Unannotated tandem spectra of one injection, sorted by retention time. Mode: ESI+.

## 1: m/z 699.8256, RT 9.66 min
108.085	56
115.077	42
117.090	100
166.127	47
215.147	39
233.176	49
267.179	54
447.292	84
696.485	45
696.792	41
697.139	58
697.492	99
697.996	44
699.831	48

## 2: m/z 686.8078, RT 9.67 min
99.079	7
108.087	10
117.091	14
157.122	6
166.122	6
175.133	5
233.170	9
266.179	5
389.243	5
667.439	6
667.790	12
668.136	6
683.132	9
686.801	100

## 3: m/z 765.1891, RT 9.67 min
99.079	3
115.073	4
117.093	4
161.111	3
175.131	3
377.211	3
504.325	3
716.493	5
761.539	4
762.032	7
762.535	4
763.202	10
763.512	7
765.184	100

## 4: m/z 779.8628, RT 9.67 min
117.089	6
137.107	2
157.121	2
175.136	2
447.293	2
505.326	3
678.443	2
701.473	3
702.140	2
731.159	3
777.517	2
777.869	9
778.218	4
779.862	100

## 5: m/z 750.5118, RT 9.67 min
115.075	6
175.130	5
205.142	4
215.158	5
622.424	3
701.477	4
702.151	5
731.152	5
731.497	6
746.834	5
747.552	4
748.528	5
748.859	8
750.508	100

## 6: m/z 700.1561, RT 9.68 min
81.030	69
87.044	66
101.096	82
117.089	77
166.127	92
175.132	73
279.194	60
325.219	64
505.331	63
621.414	85
696.809	67
697.479	86
697.810	72
697.996	100

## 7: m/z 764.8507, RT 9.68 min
108.085	3
117.088	3
175.133	4
233.174	4
389.250	3
687.144	3
711.475	3
716.836	3
760.851	3
761.508	3
762.532	3
763.016	3
763.187	4
764.851	100

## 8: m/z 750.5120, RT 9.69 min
99.078	5
117.089	4
206.136	2
255.155	2
264.187	3
369.241	3
586.929	2
701.824	3
730.821	2
731.168	3
746.502	5
748.520	6
748.860	5
750.509	100

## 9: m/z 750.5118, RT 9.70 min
117.089	3
130.097	2
157.118	2
175.134	5
215.148	2
335.220	3
389.247	2
438.798	2
701.484	4
701.801	3
747.528	2
748.526	4
748.849	7
750.511	100

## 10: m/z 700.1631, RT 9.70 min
87.044	65
101.095	58
108.084	61
117.090	84
175.134	58
233.171	58
301.201	98
563.375	82
621.416	62
696.464	74
696.805	85
697.139	70
697.496	100
700.157	83

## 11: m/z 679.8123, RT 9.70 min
117.091	54
157.121	31
175.129	51
215.142	28
247.159	41
305.868	41
409.264	53
467.312	34
496.336	48
563.371	37
676.785	83
677.124	100
677.458	92
677.786	55

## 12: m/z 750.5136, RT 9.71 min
87.043	3
115.076	2
175.137	3
339.191	2
477.299	2
489.336	2
679.456	4
701.470	5
737.497	2
747.497	3
747.526	3
748.012	2
748.525	8
750.505	100

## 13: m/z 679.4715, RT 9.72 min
115.076	38
117.090	46
175.129	29
215.141	30
247.827	35
267.176	30
273.186	27
437.281	26
447.292	26
467.304	27
676.783	69
677.115	100
677.458	71
677.791	59

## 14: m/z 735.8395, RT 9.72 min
108.087	9
117.091	11
701.482	7
716.159	11
716.477	6
716.824	9
717.154	15
731.839	7
732.165	6
733.009	6
733.230	7
733.472	8
733.515	8
735.835	100

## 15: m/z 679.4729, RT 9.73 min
115.076	44
117.089	100
175.131	78
186.125	43
247.828	75
248.163	44
267.174	61
305.202	40
380.245	44
525.347	54
676.781	69
677.119	94
677.463	51
677.787	39

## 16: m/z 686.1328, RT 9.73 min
81.031	6
99.079	6
115.076	7
117.090	6
137.106	14
166.126	6
175.130	8
186.125	6
302.206	6
505.333	8
506.339	5
679.471	10
682.458	8
686.129	100

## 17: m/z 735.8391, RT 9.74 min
99.083	3
101.094	4
115.075	4
117.090	8
137.105	5
175.128	5
677.475	3
716.486	6
732.497	3
732.525	3
733.531	4
733.840	8
734.187	5
735.835	100

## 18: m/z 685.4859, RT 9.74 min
99.079	32
101.095	39
108.087	50
117.090	41
137.107	35
157.122	48
175.130	61
389.244	29
438.287	33
447.286	42
621.420	41
682.134	100
682.461	78
683.124	39

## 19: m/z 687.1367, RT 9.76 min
99.080	2
115.074	1
117.091	2
157.118	2
166.128	2
175.131	2
195.149	2
215.143	2
267.177	2
447.288	1
679.465	2
685.147	2
685.471	2
687.136	100

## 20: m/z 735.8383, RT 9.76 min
101.095	3
108.085	3
117.089	5
137.104	3
175.130	4
235.160	3
387.233	4
491.316	3
687.812	3
732.519	6
733.472	5
733.843	5
734.178	3
735.833	100

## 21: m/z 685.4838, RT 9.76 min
99.081	78
108.084	69
117.090	85
175.133	90
215.149	63
267.177	57
325.216	62
447.288	77
448.299	54
505.332	61
679.457	66
682.460	100
683.132	60
685.482	54

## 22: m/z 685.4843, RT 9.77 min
87.045	54
101.098	49
117.089	100
137.105	53
233.174	61
244.165	73
247.827	60
389.248	58
438.285	48
447.293	55
506.337	48
563.384	75
679.472	54
682.465	75

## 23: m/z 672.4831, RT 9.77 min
87.041	34
99.078	27
108.085	56
117.094	45
137.106	100
157.122	34
166.129	31
186.124	31
196.136	28
215.149	44
337.234	29
389.253	27
447.291	32
621.416	32

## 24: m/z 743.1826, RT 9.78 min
101.093	29
117.091	37
157.124	33
446.284	34
686.808	72
687.137	100
687.806	67
701.812	38
721.492	32
740.484	32
740.834	32
741.155	38
741.497	30
741.524	30

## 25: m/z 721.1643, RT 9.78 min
87.044	35
117.089	27
175.127	22
467.806	21
525.346	31
686.811	28
701.482	49
701.812	100
702.477	29
717.496	23
718.516	40
718.721	22
719.215	23
719.491	23

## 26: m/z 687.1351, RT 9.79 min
99.080	1
117.090	2
233.172	1
247.830	1
267.174	1
273.187	1
438.290	1
505.338	1
563.370	1
621.421	1
679.464	1
685.148	1
685.459	2
687.136	100

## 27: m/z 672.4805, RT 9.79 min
81.031	35
87.044	52
99.077	59
108.085	100
115.076	31
117.089	66
175.131	58
195.149	28
233.174	37
253.847	36
389.250	42
447.294	65
563.378	26
669.472	29

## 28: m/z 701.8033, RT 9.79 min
99.080	1
115.074	1
117.090	2
215.145	1
244.162	1
378.921	1
438.275	1
491.317	1
503.318	1
686.803	1
697.997	1
699.826	2
700.155	2
701.812	100

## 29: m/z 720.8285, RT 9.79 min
99.078	8
117.091	8
157.121	9
267.174	7
291.216	8
563.367	7
701.477	17
701.807	29
702.150	14
717.158	25
717.493	10
718.490	8
719.186	10
720.825	100

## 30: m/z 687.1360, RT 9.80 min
99.079	1
115.073	1
157.119	1
186.122	2
215.144	1
247.831	1
273.184	1
325.220	1
447.291	1
496.327	1
679.478	1
685.153	2
685.459	2
687.136	100

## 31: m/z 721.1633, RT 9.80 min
99.081	6
115.074	5
117.093	5
244.161	5
389.256	5
701.467	6
701.804	4
702.151	6
717.512	5
718.467	4
719.008	4
719.502	7
719.575	5
721.158	100

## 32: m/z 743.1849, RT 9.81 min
99.079	24
117.092	20
272.840	12
373.225	13
482.311	12
511.334	16
686.799	47
687.134	100
687.469	83
687.801	25
720.150	14
720.824	13
740.498	20
740.825	18

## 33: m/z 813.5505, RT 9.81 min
117.093	8
157.117	11
438.282	8
686.801	9
735.502	11
750.493	14
754.804	8
809.545	20
809.887	16
810.553	12
810.917	8
811.526	8
811.886	35
813.554	100

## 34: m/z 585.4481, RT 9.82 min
81.032	2
100.110	3
103.076	2
217.110	2
248.161	3
264.885	2
267.174	3
281.277	2
333.164	3
402.273	3
529.391	5
558.015	9
583.418	4
585.450	100

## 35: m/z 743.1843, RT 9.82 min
157.119	29
175.131	24
235.159	24
402.253	28
417.266	31
438.297	36
686.805	74
687.136	99
687.466	100
687.806	38
721.182	27
740.152	30
740.492	25
740.835	30

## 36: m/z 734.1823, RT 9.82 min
115.072	41
117.090	48
173.080	26
175.131	24
447.304	24
505.329	28
563.368	29
687.475	26
730.495	64
730.831	100
731.026	27
731.155	88
731.504	50
732.496	28

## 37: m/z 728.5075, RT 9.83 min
81.032	68
108.084	57
117.089	90
175.131	58
215.141	60
247.831	52
267.174	72
482.318	56
511.337	56
702.136	48
725.488	57
725.814	100
726.157	69
726.513	85

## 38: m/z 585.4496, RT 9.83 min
89.048	4
209.076	5
253.105	3
285.195	3
333.254	3
390.258	3
397.195	3
475.990	4
515.023	3
529.382	4
558.017	4
583.313	6
583.398	3
585.448	100

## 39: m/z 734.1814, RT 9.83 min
108.089	28
117.091	29
175.130	60
374.249	30
679.457	38
686.787	56
730.489	100
730.831	76
731.165	76
731.495	82
731.544	34
731.840	28
732.510	40
734.183	87

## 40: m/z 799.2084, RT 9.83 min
389.241	4
445.260	4
667.097	4
682.429	4
755.507	4
784.557	4
795.198	7
795.235	6
795.542	7
796.543	8
797.215	5
797.544	16
797.641	5
799.207	100

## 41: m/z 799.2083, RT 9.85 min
99.080	5
131.066	5
173.075	6
343.896	4
408.268	4
584.408	4
735.506	6
736.169	5
740.143	4
750.503	4
765.500	5
796.536	5
797.555	10
799.210	100

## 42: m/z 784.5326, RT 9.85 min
117.092	4
175.132	4
686.819	7
687.132	10
701.824	5
735.506	11
750.172	6
764.039	4
780.191	7
780.526	5
780.862	8
781.519	5
782.831	5
784.533	100

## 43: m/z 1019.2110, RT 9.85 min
157.130	2
215.012	2
217.105	2
313.727	2
351.206	2
686.461	2
735.489	2
804.202	2
854.571	2
938.897	2
1016.225	4
1016.738	6
1017.228	8
1019.209	100

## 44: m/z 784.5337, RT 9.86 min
117.090	7
228.112	3
591.884	3
720.812	3
735.832	8
736.169	5
764.843	6
765.184	7
780.527	4
780.863	7
781.552	3
782.535	5
782.874	8
784.535	100

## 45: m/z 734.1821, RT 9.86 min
99.079	20
115.073	18
175.133	16
215.145	31
267.174	22
317.193	17
447.292	21
686.794	26
730.498	41
730.819	46
731.158	35
731.519	26
731.829	21
734.180	100

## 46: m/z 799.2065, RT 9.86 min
166.127	4
547.891	4
634.420	5
687.133	8
701.457	5
720.830	4
735.839	6
750.166	7
750.501	5
769.524	5
796.013	4
797.219	5
797.568	7
799.205	100

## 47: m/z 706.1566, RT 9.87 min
117.089	12
188.135	9
505.328	11
686.809	46
686.911	13
687.137	61
687.468	34
687.799	14
702.142	13
702.478	62
702.820	11
703.149	9
703.815	10
706.147	100

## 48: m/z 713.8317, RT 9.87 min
99.080	26
117.092	37
175.131	28
186.121	24
233.175	44
243.157	30
447.290	29
518.346	31
687.804	25
710.808	74
711.006	26
711.152	48
711.474	100
711.814	46

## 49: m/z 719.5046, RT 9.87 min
108.085	34
117.090	51
175.130	57
215.148	54
233.173	31
487.319	40
621.427	35
643.464	30
716.154	48
716.482	100
716.823	35
717.149	37
717.499	34
719.513	61

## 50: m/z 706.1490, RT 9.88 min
108.085	9
115.074	10
175.127	7
214.142	9
215.149	12
686.806	49
687.135	39
687.463	19
702.136	19
702.478	48
702.819	36
703.152	10
704.495	14
706.147	100

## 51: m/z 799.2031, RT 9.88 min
447.281	6
489.320	5
491.318	5
686.783	5
721.150	5
735.848	6
739.517	4
750.168	5
750.508	7
795.193	6
797.217	12
797.541	9
797.562	9
799.206	100

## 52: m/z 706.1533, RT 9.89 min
166.130	6
233.172	4
686.802	14
687.133	19
687.470	6
687.809	5
702.151	6
702.480	16
702.807	12
703.460	5
703.490	7
704.156	6
704.509	4
706.146	100

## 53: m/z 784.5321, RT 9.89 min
81.029	3
87.044	4
99.084	3
175.130	3
339.883	3
374.246	3
518.846	3
735.842	5
769.851	3
781.562	3
782.038	3
782.540	8
782.881	4
784.532	100

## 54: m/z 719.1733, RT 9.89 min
87.042	44
99.080	100
117.088	93
186.121	47
233.178	55
305.872	75
398.274	50
447.293	70
716.153	76
716.486	56
716.826	91
717.495	69
717.543	45
719.168	49

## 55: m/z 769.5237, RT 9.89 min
175.132	5
591.365	6
720.802	11
721.158	11
735.503	9
750.178	10
750.522	11
765.190	7
765.523	11
765.860	16
766.496	6
767.566	7
767.876	8
769.524	100

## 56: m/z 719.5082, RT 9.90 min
99.081	42
108.084	36
117.088	59
137.108	38
389.242	41
447.295	44
503.316	43
564.383	37
607.397	44
621.428	59
679.460	54
716.491	43
716.826	36
719.508	100

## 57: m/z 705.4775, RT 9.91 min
108.084	7
117.087	14
137.110	7
197.071	8
686.792	7
687.113	6
687.813	10
701.480	7
701.811	47
702.147	32
702.479	28
702.811	8
703.491	10
705.477	100

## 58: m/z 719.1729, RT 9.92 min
81.031	38
99.081	58
117.090	100
175.131	33
320.879	35
363.916	53
545.382	32
621.422	37
713.831	32
716.146	38
716.489	45
716.818	40
717.501	42
719.168	79

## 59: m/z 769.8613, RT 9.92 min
117.090	4
394.779	3
505.296	3
720.491	4
720.827	3
721.159	4
729.673	3
750.510	3
766.510	3
767.542	6
767.873	3
768.036	5
768.223	3
769.855	100

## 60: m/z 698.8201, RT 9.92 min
81.031	34
247.159	66
247.826	64
267.174	36
325.218	27
351.725	43
467.301	39
554.375	47
696.126	56
696.167	33
696.473	100
696.708	40
696.804	62
697.128	59

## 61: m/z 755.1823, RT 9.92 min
117.100	6
627.428	5
721.481	6
724.547	6
735.497	17
735.827	11
736.174	5
736.832	5
751.193	13
751.516	15
751.840	6
753.193	8
753.581	5
755.181	100

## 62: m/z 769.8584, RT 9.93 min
324.233	2
517.341	2
543.364	3
720.830	2
721.160	3
727.990	2
750.522	2
762.529	3
766.194	2
766.545	2
767.517	2
767.860	4
768.199	7
769.857	100

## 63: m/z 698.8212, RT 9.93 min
379.249	24
380.234	20
389.258	26
409.267	25
437.293	19
438.285	21
438.791	20
447.292	45
467.301	28
496.345	21
696.133	93
696.466	100
696.805	79
697.135	47

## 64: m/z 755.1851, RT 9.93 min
273.188	7
279.195	5
587.513	6
702.475	6
735.489	8
735.831	18
735.882	7
736.161	8
751.171	14
751.526	16
751.839	7
752.855	7
753.527	16
755.182	100

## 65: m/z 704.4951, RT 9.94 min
101.077	39
108.083	33
117.089	40
157.121	94
195.809	29
197.113	29
447.284	41
467.310	29
505.336	33
686.793	31
687.131	41
701.474	100
701.815	71
702.148	70

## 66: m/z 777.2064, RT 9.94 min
243.160	19
331.211	22
391.225	22
720.487	22
720.820	80
721.161	100
721.494	76
721.826	40
722.168	19
755.521	25
774.173	21
774.515	21
774.862	19
775.177	19

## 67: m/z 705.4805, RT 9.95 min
87.042	7
115.074	10
117.089	8
175.134	9
186.124	5
233.175	16
325.219	6
679.479	8
687.128	5
701.481	6
701.806	12
702.147	8
702.481	12
705.476	100

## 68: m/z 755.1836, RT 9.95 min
250.171	7
316.214	6
359.234	5
621.426	6
705.479	8
735.495	20
735.835	7
736.170	10
736.497	7
751.174	9
751.508	6
751.841	9
753.512	10
755.179	100

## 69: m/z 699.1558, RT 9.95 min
117.091	26
409.261	26
438.281	26
467.307	21
495.321	28
495.822	24
525.352	37
545.368	36
554.369	28
696.132	100
696.467	70
696.802	85
697.120	38
697.207	22

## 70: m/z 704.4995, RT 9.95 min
175.130	44
215.143	31
267.178	27
437.276	25
438.289	25
447.291	26
505.332	30
679.463	43
686.813	40
687.137	28
701.477	100
701.814	63
702.143	48
704.505	30

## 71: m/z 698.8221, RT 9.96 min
117.090	67
185.114	24
247.827	34
267.179	30
273.189	26
325.218	22
409.264	32
524.339	25
679.465	23
696.136	100
696.467	100
696.708	26
696.800	89
697.133	68

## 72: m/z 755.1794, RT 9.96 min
99.080	4
186.122	3
467.317	3
706.492	9
735.500	5
735.845	6
736.182	4
736.485	4
740.490	3
752.855	7
753.194	5
753.488	4
753.539	4
755.182	100

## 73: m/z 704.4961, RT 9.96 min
117.091	63
137.104	39
157.124	32
233.177	35
247.827	35
331.220	36
342.224	30
409.267	35
447.293	36
701.477	81
701.807	100
702.154	40
702.477	44
704.499	83

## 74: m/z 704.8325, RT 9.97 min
99.078	69
108.085	53
117.089	85
175.132	67
215.159	54
233.170	52
244.164	55
247.826	50
325.218	57
496.331	66
621.415	60
701.472	100
701.815	58
704.829	58

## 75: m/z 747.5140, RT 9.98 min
87.041	15
409.264	13
518.334	14
576.390	13
706.487	16
720.823	13
721.156	33
721.479	24
721.831	24
744.826	39
745.168	100
745.245	16
745.500	38
745.833	18

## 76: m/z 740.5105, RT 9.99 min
87.044	11
175.134	8
687.144	8
720.816	25
721.156	56
721.482	15
721.826	9
736.493	15
736.843	30
737.172	12
737.510	10
738.521	26
738.838	12
740.501	100

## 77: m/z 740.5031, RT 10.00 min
117.089	7
445.271	6
687.483	6
720.817	20
721.159	32
721.487	13
721.825	7
722.169	6
736.497	10
736.839	15
737.496	11
737.835	7
738.843	8
740.502	100

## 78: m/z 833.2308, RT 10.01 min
115.075	9
173.079	32
455.218	9
555.374	15
680.489	12
721.171	10
730.014	10
828.586	12
828.880	10
829.229	12
829.581	9
830.615	10
831.214	11
833.232	100

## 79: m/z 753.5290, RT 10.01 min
99.080	27
117.092	37
166.128	29
175.133	28
313.202	28
374.258	22
735.837	27
748.186	22
749.832	69
750.174	85
750.507	100
750.840	45
751.178	46
753.529	24

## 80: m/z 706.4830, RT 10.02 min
115.074	1
117.090	1
233.179	1
244.166	1
247.830	1
305.871	1
383.255	1
496.331	1
503.315	1
505.328	2
679.467	1
704.504	4
704.828	3
706.483	100

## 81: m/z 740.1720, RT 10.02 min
117.089	19
175.131	8
261.901	10
281.849	8
720.814	31
721.155	21
721.487	15
736.159	15
736.505	9
736.823	8
737.173	9
737.505	14
738.495	10
740.172	100

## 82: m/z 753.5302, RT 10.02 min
99.080	23
101.093	32
108.082	26
117.088	45
363.914	26
375.230	41
706.825	26
711.220	28
749.343	27
749.837	55
750.171	100
750.508	86
750.837	41
753.534	59

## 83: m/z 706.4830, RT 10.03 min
101.096	1
108.085	1
175.130	1
215.144	1
233.173	1
247.828	1
267.176	2
305.871	1
467.304	1
525.349	1
621.421	1
704.501	3
704.835	3
706.484	100

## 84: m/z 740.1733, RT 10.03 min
253.846	7
447.288	4
563.376	4
706.479	6
707.158	6
720.825	9
721.155	10
736.165	7
736.508	10
736.838	8
737.092	4
737.489	7
738.497	4
740.168	100

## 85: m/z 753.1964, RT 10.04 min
117.088	35
301.197	32
547.378	24
706.143	43
706.482	43
706.813	49
709.463	31
749.489	49
749.840	98
750.171	97
750.509	100
750.843	41
751.169	49
751.516	48

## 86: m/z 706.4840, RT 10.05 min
186.124	1
247.828	1
267.185	1
273.185	1
305.871	2
380.247	1
409.266	2
409.774	1
496.337	1
505.339	1
679.462	1
704.501	2
704.832	3
706.482	100

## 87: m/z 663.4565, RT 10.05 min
251.048	9
327.077	22
383.140	31
384.142	10
439.206	39
440.175	7
440.213	8
495.262	44
496.266	29
551.329	38
552.328	13
607.390	34
608.398	15
663.448	100

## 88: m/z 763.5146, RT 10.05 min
101.071	100
102.074	15
388.248	11
447.288	11
475.306	11
504.335	11
540.346	11
591.386	13
706.145	22
706.483	53
706.819	52
707.153	19
760.506	16
761.541	18

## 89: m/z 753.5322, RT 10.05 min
419.252	26
431.278	27
440.305	21
505.343	21
653.461	21
678.225	25
679.455	21
706.484	45
706.819	53
749.837	100
750.174	86
750.505	78
750.830	38
753.530	71

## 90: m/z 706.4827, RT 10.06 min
244.165	1
305.870	1
389.251	1
409.264	1
409.774	1
438.294	1
496.322	1
505.335	1
554.378	1
621.424	1
679.462	1
704.504	2
704.830	2
706.483	100

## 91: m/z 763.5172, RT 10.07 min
87.045	8
101.070	100
115.074	8
389.255	9
533.345	12
679.463	11
706.146	36
706.488	30
706.830	18
707.151	10
721.489	12
740.163	8
760.175	15
760.842	9
